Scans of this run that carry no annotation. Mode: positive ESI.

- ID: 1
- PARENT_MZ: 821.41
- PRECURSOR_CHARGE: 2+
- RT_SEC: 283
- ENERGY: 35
# MZ | INTENSITY
812.74 | 100
682.38 | 55
738.93 | 47
1226.58 | 44
668.56 | 41
804.13 | 39
683.02 | 39
805.09 | 37
813.53 | 35
1246.60 | 35
1169.44 | 33
1227.54 | 29
1247.62 | 29
799.08 | 26
$$$$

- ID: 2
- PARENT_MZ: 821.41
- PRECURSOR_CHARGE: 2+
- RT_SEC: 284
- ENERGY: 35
# MZ | INTENSITY
682.50 | 100
813.09 | 80
804.20 | 73
668.53 | 63
1226.51 | 59
812.35 | 48
1169.50 | 45
739.02 | 44
1246.64 | 43
1133.50 | 40
799.11 | 31
690.76 | 28
1170.56 | 25
1227.55 | 24
$$$$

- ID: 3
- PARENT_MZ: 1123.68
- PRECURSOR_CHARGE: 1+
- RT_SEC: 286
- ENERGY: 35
# MZ | INTENSITY
1065.62 | 100
1105.66 | 25
994.58 | 9
1037.62 | 4
1066.68 | 4
1095.65 | 3
$$$$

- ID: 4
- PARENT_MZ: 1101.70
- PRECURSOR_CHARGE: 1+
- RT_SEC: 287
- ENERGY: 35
# MZ | INTENSITY
665.30 | 100
1083.65 | 28
647.37 | 22
1043.38 | 22
485.30 | 15
486.27 | 10
891.56 | 9
607.35 | 7
338.99 | 4
504.19 | 4
970.43 | 4
892.56 | 4
391.40 | 3
$$$$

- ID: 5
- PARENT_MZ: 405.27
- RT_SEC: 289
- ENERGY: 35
# MZ | INTENSITY
358.85 | 100
341.12 | 29
$$$$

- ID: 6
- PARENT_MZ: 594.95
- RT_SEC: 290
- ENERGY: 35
# MZ | INTENSITY
434.43 | 100
397.26 | 61
382.42 | 59
433.73 | 44
422.13 | 44
572.49 | 39
367.53 | 39
381.30 | 32
577.09 | 30
545.09 | 23
509.41 | 18
578.39 | 16
256.43 | 15
435.36 | 14
$$$$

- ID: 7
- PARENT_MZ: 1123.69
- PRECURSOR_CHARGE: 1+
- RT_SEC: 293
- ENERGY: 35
# MZ | INTENSITY
1065.61 | 100
1105.63 | 24
994.58 | 7
1037.60 | 4
1095.70 | 3
1066.62 | 3
$$$$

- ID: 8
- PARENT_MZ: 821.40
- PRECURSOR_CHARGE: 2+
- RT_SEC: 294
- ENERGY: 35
# MZ | INTENSITY
682.45 | 100
668.51 | 82
813.15 | 73
804.55 | 58
1226.48 | 57
812.48 | 48
1133.54 | 48
1169.49 | 46
738.88 | 39
1246.58 | 39
799.16 | 33
648.28 | 28
693.58 | 28
478.30 | 26
$$$$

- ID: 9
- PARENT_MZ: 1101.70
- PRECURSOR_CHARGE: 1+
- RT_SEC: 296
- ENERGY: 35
# MZ | INTENSITY
665.28 | 100
1083.65 | 31
647.29 | 28
1043.53 | 21
485.30 | 15
607.31 | 8
486.23 | 8
339.21 | 6
514.26 | 5
970.33 | 5
632.39 | 5
892.42 | 5
891.45 | 4
504.30 | 3
$$$$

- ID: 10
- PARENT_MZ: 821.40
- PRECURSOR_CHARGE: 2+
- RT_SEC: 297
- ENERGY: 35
# MZ | INTENSITY
812.72 | 100
682.57 | 72
804.43 | 56
668.48 | 50
1226.53 | 39
733.74 | 31
1169.52 | 31
725.20 | 28
1133.55 | 28
1246.66 | 25
676.82 | 24
739.06 | 24
799.09 | 22
1227.55 | 21
$$$$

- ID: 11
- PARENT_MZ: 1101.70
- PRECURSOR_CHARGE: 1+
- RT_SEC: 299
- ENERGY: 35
# MZ | INTENSITY
665.24 | 100
647.40 | 28
1083.69 | 27
485.39 | 18
1043.54 | 18
486.36 | 12
891.49 | 8
607.35 | 8
892.33 | 7
514.47 | 6
339.27 | 6
504.24 | 5
357.25 | 4
988.47 | 4
$$$$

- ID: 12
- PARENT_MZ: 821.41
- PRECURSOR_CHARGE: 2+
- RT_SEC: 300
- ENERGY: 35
# MZ | INTENSITY
812.68 | 100
682.47 | 68
668.58 | 62
804.49 | 60
1226.55 | 47
1169.53 | 43
738.99 | 39
733.68 | 39
1246.59 | 37
1133.53 | 32
1247.56 | 26
691.02 | 24
478.35 | 23
1227.62 | 20
$$$$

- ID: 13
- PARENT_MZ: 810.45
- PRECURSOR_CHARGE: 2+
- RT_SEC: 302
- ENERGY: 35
# MZ | INTENSITY
736.54 | 100
680.00 | 50
1164.51 | 19
788.06 | 18
666.03 | 16
722.59 | 13
1221.64 | 10
1065.46 | 10
1165.58 | 10
727.63 | 6
793.62 | 5
994.46 | 5
1222.61 | 4
792.88 | 4
$$$$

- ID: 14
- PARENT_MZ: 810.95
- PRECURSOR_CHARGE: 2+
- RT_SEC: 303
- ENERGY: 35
# MZ | INTENSITY
736.37 | 100
737.02 | 76
679.85 | 52
680.51 | 37
1164.51 | 30
788.14 | 27
666.10 | 23
1165.53 | 17
1065.47 | 17
722.43 | 15
1221.52 | 13
793.63 | 12
723.11 | 11
727.75 | 9
$$$$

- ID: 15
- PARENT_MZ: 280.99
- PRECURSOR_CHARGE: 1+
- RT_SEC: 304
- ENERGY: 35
# MZ | INTENSITY
239.93 | 100
257.79 | 5
$$$$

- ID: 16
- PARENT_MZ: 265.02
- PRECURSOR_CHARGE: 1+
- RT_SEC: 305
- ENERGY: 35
# MZ | INTENSITY
223.91 | 100
241.84 | 17
$$$$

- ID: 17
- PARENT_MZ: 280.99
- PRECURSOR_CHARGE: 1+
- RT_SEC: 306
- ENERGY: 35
# MZ | INTENSITY
239.79 | 100
237.08 | 15
253.01 | 14
263.21 | 11
257.78 | 10
235.10 | 9
225.03 | 5
245.01 | 5
183.01 | 4
$$$$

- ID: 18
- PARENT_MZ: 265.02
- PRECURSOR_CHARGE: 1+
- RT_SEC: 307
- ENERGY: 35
# MZ | INTENSITY
223.95 | 100
241.88 | 17
$$$$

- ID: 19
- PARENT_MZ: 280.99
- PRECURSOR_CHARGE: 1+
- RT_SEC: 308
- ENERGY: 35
# MZ | INTENSITY
239.83 | 100
263.11 | 7
257.79 | 6
237.12 | 5
235.13 | 4
253.12 | 3
$$$$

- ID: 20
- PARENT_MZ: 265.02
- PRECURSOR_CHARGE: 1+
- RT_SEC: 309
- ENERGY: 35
# MZ | INTENSITY
223.95 | 100
241.75 | 19
$$$$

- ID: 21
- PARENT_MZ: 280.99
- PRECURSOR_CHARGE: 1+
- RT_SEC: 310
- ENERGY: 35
# MZ | INTENSITY
239.79 | 100
263.06 | 14
235.06 | 10
253.15 | 10
257.69 | 8
237.07 | 8
245.09 | 5
225.16 | 4
222.17 | 3
266.08 | 3
$$$$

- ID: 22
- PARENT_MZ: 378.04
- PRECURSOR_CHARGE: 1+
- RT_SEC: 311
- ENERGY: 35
# MZ | INTENSITY
309.98 | 100
$$$$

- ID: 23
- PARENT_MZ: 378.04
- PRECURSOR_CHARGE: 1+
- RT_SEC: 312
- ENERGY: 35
# MZ | INTENSITY
309.93 | 100
$$$$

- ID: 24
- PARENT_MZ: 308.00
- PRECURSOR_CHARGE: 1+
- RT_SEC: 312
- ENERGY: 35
# MZ | INTENSITY
280.01 | 100
244.05 | 88
265.94 | 55
201.99 | 30
245.05 | 13
209.17 | 9
175.02 | 8
208.10 | 8
238.04 | 4
266.96 | 3
$$$$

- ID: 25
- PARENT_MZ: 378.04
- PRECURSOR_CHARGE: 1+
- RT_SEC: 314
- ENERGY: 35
# MZ | INTENSITY
309.99 | 100
$$$$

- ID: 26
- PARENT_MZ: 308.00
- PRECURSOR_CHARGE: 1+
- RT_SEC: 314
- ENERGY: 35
# MZ | INTENSITY
280.02 | 100
244.04 | 86
265.97 | 49
201.99 | 26
245.03 | 11
175.00 | 8
209.16 | 8
208.06 | 7
180.06 | 4
267.00 | 3
$$$$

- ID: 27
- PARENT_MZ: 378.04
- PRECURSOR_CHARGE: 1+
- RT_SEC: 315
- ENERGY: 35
# MZ | INTENSITY
309.98 | 100
$$$$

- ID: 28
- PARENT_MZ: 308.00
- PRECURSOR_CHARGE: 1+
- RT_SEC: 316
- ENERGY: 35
# MZ | INTENSITY
280.00 | 100
244.04 | 86
265.97 | 54
202.02 | 28
245.07 | 13
175.06 | 9
209.08 | 8
208.09 | 7
187.23 | 4
$$$$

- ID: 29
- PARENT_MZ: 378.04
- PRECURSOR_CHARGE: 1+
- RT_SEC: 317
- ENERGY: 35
# MZ | INTENSITY
309.95 | 100
$$$$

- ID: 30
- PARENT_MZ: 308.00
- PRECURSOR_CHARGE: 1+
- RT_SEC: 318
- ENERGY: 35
# MZ | INTENSITY
279.98 | 100
244.03 | 85
265.96 | 53
202.04 | 28
245.13 | 11
209.17 | 9
175.01 | 7
208.06 | 7
187.14 | 4
237.99 | 3
$$$$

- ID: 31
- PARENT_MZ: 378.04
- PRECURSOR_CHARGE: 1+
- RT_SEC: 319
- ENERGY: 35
# MZ | INTENSITY
309.97 | 100
$$$$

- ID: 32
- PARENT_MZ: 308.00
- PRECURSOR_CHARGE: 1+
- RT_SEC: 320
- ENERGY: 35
# MZ | INTENSITY
279.99 | 100
244.07 | 89
265.94 | 52
201.99 | 26
245.07 | 13
209.06 | 10
175.08 | 8
208.05 | 7
187.16 | 5
237.96 | 3
$$$$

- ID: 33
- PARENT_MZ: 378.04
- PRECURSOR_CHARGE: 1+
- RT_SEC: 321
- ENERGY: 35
# MZ | INTENSITY
310.01 | 100
$$$$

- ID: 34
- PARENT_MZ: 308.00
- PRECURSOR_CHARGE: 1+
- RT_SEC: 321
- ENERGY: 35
# MZ | INTENSITY
280.01 | 100
244.07 | 88
265.97 | 55
202.00 | 28
245.14 | 12
209.18 | 9
175.00 | 9
208.08 | 8
187.22 | 5
180.12 | 4
$$$$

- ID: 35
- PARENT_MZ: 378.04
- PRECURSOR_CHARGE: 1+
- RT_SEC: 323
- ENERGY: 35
# MZ | INTENSITY
310.00 | 100
$$$$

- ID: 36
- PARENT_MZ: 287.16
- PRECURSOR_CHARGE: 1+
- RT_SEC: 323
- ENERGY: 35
# MZ | INTENSITY
212.84 | 100
241.07 | 13
177.08 | 11
269.21 | 9
245.18 | 7
205.02 | 6
123.13 | 6
243.15 | 5
218.97 | 5
227.10 | 5
255.13 | 5
231.06 | 5
157.09 | 4
223.08 | 4
$$$$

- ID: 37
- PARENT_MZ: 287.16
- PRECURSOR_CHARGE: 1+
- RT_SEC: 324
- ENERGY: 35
# MZ | INTENSITY
212.89 | 100
269.25 | 7
243.04 | 4
231.10 | 4
$$$$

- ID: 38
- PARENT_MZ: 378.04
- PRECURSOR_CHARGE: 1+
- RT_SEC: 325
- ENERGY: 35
# MZ | INTENSITY
309.99 | 100
$$$$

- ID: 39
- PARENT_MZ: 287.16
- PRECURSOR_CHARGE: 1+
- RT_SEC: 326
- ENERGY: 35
# MZ | INTENSITY
212.86 | 100
269.16 | 6
$$$$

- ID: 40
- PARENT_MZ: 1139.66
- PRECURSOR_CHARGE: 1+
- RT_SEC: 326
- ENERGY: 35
# MZ | INTENSITY
1081.58 | 100
1121.59 | 39
1010.51 | 4
1053.57 | 3
$$$$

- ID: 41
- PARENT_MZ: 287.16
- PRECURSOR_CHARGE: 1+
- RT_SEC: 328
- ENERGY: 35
# MZ | INTENSITY
212.83 | 100
242.97 | 5
177.19 | 5
269.28 | 4
$$$$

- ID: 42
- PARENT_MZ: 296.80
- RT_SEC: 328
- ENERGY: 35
# MZ | INTENSITY
212.85 | 100
$$$$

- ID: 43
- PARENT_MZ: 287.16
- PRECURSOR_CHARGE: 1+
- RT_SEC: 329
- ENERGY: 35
# MZ | INTENSITY
212.88 | 100
243.14 | 9
269.12 | 5
218.97 | 4
258.24 | 3
$$$$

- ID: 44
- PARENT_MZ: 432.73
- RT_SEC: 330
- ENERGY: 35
# MZ | INTENSITY
348.81 | 100
388.89 | 15
364.81 | 12
334.87 | 10
404.77 | 7
386.88 | 7
258.89 | 5
212.94 | 4
347.04 | 3
$$$$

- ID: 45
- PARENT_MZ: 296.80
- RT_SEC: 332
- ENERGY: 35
# MZ | INTENSITY
212.84 | 100
$$$$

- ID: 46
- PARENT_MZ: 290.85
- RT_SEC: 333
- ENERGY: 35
# MZ | INTENSITY
206.83 | 100
$$$$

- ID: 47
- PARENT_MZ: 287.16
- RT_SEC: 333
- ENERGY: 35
# MZ | INTENSITY
212.84 | 100
269.15 | 38
185.22 | 31
242.09 | 16
218.92 | 13
243.13 | 12
186.10 | 12
245.03 | 10
231.27 | 9
169.17 | 8
165.03 | 7
117.09 | 5
249.22 | 4
135.16 | 4
$$$$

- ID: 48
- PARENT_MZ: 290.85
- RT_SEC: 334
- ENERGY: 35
# MZ | INTENSITY
206.84 | 100
$$$$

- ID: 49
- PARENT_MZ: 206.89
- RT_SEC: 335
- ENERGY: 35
# MZ | INTENSITY
122.91 | 100
$$$$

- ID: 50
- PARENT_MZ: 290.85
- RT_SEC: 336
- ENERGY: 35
# MZ | INTENSITY
206.84 | 100
$$$$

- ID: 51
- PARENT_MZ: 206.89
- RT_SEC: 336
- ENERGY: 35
# MZ | INTENSITY
122.93 | 100
$$$$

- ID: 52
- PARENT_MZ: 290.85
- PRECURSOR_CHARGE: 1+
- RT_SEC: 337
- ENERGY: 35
# MZ | INTENSITY
206.84 | 100
$$$$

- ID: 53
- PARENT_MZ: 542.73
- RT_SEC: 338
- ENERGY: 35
# MZ | INTENSITY
458.54 | 100
290.77 | 14
374.74 | 9
482.77 | 5
$$$$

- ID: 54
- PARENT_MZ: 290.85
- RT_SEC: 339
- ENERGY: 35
# MZ | INTENSITY
206.84 | 100
$$$$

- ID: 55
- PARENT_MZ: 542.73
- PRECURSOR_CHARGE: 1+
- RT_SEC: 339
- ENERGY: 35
# MZ | INTENSITY
458.52 | 100
290.72 | 16
374.62 | 8
$$$$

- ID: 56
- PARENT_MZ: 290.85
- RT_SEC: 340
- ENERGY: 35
# MZ | INTENSITY
206.85 | 100
$$$$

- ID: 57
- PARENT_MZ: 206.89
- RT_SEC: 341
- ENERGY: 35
# MZ | INTENSITY
122.89 | 100
$$$$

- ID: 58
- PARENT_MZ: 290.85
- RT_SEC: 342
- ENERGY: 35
# MZ | INTENSITY
206.85 | 100
$$$$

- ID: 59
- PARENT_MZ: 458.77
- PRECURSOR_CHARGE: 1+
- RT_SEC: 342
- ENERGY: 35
# MZ | INTENSITY
290.76 | 100
374.64 | 23
206.92 | 17
$$$$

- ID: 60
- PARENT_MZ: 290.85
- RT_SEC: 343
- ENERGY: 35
# MZ | INTENSITY
206.87 | 100
$$$$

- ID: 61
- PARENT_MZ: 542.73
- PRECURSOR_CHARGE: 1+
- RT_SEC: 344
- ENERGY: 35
# MZ | INTENSITY
458.49 | 100
290.74 | 17
374.57 | 7
$$$$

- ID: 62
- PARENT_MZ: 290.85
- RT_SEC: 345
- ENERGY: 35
# MZ | INTENSITY
206.87 | 100
$$$$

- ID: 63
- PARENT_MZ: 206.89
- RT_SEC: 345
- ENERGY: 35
# MZ | INTENSITY
123.05 | 100
$$$$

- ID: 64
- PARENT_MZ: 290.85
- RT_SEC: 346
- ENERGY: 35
# MZ | INTENSITY
206.86 | 100
122.96 | 3
$$$$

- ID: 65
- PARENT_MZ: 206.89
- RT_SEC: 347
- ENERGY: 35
# MZ | INTENSITY
122.93 | 100
$$$$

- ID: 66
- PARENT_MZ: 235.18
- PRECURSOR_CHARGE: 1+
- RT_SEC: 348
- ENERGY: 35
# MZ | INTENSITY
86.08 | 100
$$$$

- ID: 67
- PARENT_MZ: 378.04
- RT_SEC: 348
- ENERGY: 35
# MZ | INTENSITY
309.97 | 100
$$$$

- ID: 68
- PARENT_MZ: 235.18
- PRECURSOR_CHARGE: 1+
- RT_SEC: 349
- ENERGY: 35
# MZ | INTENSITY
86.08 | 100
$$$$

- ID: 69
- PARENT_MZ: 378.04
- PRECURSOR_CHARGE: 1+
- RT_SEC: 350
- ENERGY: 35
# MZ | INTENSITY
310.00 | 100
$$$$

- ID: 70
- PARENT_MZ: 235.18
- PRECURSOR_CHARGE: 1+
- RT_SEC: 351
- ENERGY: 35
# MZ | INTENSITY
86.08 | 100
$$$$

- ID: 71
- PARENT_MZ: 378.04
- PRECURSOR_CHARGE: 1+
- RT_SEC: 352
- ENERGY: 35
# MZ | INTENSITY
309.97 | 100
$$$$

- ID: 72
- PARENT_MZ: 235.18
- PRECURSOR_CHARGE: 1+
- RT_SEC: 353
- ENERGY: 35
# MZ | INTENSITY
86.09 | 100
$$$$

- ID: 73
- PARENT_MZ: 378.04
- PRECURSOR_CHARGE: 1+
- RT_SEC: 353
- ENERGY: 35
# MZ | INTENSITY
309.98 | 100
$$$$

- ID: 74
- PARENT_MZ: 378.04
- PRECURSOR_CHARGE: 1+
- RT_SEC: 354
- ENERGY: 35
# MZ | INTENSITY
309.98 | 100
$$$$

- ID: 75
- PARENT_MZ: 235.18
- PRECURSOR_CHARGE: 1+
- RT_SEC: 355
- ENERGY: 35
# MZ | INTENSITY
86.10 | 100
$$$$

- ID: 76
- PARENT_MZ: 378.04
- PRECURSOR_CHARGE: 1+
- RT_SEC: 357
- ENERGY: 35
# MZ | INTENSITY
309.98 | 100
$$$$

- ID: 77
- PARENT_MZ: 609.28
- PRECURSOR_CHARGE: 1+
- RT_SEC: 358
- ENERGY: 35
# MZ | INTENSITY
397.20 | 100
448.29 | 97
577.36 | 24
436.23 | 14
195.09 | 13
365.27 | 12
368.20 | 10
236.15 | 7
592.33 | 4
$$$$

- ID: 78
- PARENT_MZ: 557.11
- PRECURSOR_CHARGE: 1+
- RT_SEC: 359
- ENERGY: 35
# MZ | INTENSITY
539.08 | 100
363.16 | 35
347.23 | 7
497.12 | 4
$$$$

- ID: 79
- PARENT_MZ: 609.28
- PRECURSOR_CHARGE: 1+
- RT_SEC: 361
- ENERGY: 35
# MZ | INTENSITY
397.24 | 100
448.22 | 99
577.31 | 26
195.08 | 14
436.16 | 12
365.21 | 12
368.21 | 10
236.14 | 8
$$$$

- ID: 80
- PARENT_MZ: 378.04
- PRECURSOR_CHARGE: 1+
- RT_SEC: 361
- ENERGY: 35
# MZ | INTENSITY
309.97 | 100
$$$$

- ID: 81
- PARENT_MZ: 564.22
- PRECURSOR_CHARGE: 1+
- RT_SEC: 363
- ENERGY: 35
# MZ | INTENSITY
255.05 | 100
416.90 | 27
324.98 | 4
$$$$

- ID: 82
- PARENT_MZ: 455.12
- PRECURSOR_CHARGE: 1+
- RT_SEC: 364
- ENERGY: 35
# MZ | INTENSITY
293.08 | 100
436.96 | 35
190.92 | 9
395.12 | 9
371.28 | 9
258.96 | 9
411.96 | 8
307.92 | 8
319.18 | 8
343.01 | 8
334.32 | 7
195.14 | 7
263.13 | 6
379.15 | 6
$$$$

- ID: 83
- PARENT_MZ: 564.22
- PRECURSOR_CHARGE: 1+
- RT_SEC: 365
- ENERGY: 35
# MZ | INTENSITY
254.94 | 100
416.79 | 29
325.03 | 3
$$$$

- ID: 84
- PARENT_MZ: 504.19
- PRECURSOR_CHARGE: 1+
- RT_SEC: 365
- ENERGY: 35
# MZ | INTENSITY
148.11 | 100
486.02 | 4
$$$$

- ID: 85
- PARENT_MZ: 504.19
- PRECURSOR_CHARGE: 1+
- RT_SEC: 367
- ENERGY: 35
# MZ | INTENSITY
148.11 | 100
$$$$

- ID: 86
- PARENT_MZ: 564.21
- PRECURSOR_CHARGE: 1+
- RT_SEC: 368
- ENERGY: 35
# MZ | INTENSITY
254.99 | 100
416.91 | 32
163.07 | 5
324.28 | 3
$$$$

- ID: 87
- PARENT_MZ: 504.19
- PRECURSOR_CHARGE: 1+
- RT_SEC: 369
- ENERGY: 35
# MZ | INTENSITY
148.14 | 100
326.12 | 9
333.31 | 7
406.05 | 5
486.09 | 4
398.68 | 4
$$$$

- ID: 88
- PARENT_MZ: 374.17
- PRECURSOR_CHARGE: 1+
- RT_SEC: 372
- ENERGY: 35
# MZ | INTENSITY
356.54 | 100
195.09 | 80
357.15 | 65
319.14 | 32
338.62 | 13
320.53 | 9
290.53 | 8
321.22 | 5
359.28 | 5
179.91 | 3
$$$$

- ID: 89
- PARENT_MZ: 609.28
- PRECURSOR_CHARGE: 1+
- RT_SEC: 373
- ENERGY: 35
# MZ | INTENSITY
397.24 | 100
448.22 | 94
577.28 | 26
195.12 | 14
436.24 | 14
365.21 | 13
368.16 | 10
236.21 | 8
591.27 | 3
$$$$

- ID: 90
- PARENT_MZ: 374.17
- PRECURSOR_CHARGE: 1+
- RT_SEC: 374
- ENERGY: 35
# MZ | INTENSITY
356.83 | 100
195.05 | 61
319.27 | 8
355.96 | 7
339.28 | 5
321.00 | 4
338.42 | 4
$$$$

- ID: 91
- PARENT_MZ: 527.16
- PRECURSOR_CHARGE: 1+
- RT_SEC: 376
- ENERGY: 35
# MZ | INTENSITY
365.18 | 100
$$$$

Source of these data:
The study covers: Glycyrrhiza glabra, Glycyrrhiza pallidiflora, Glycyrrhiza uralensis
Instrument: LTQ-FT (Thermo Fisher Scientific)
Sample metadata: tissue: leaf; isolate: KDRI2022_SE34_GU0001; organism: Glycyrrhiza uralensis
Study: Comparison of leaf metabolits among Glycyrrhiza species
